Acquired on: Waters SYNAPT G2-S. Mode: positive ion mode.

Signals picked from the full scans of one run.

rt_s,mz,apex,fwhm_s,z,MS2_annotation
601,814.140,1.3e5,13,-,
601,814.231,1.2e5,13,-,
601,814.049,1.2e5,13,-,
601,746.213,1.1e5,13,2,
601,689.043,9.8e4,13,-,
601,688.966,9.0e4,13,-,
601,813.958,8.6e4,13,-,
601,746.130,6.5e4,13,-,
601,769.327,4.4e4,13,-,
601,764.656,3.4e4,13,-,
601,764.801,3.3e4,22,-,
601,845.858,3.0e4,22,-,
601,765.088,2.5e4,27,-,
601,829.053,2.1e4,22,-,
601,770.383,1.1e4,36,-,
601,764.370,1.1e4,36,-,
610,835.414,3.3e4,18,-,
624,596.296,5.0e4,17,-,
628,480.275,3.1e6,13,-,
628,462.265,2.2e6,13,-,
628,126.022,1.0e5,17,-,
628,451.268,2.4e4,16,-,
628,494.254,2.1e4,13,-,
637,536.262,1.4e5,18,1,
637,558.244,5.0e4,21,-,
637,514.280,1.3e4,18,-,
640,496.270,6.9e5,18,1,
640,478.259,3.7e5,18,1,C26H40NO5S+
640,518.251,2.0e5,18,-,
640,460.249,1.5e5,18,1,
640,335.235,5.2e4,18,1,
640,353.246,4.8e4,21,1,
640,137.042,1.1e4,21,-,
645,671.336,3.5e4,21,1,
649,462.266,7.0e6,13,1,
649,480.275,1.5e6,13,1,
649,337.251,1.2e6,13,1,
649,538.278,5.5e5,13,1,
649,319.241,3.6e5,13,-,
649,520.267,1.7e5,21,1,
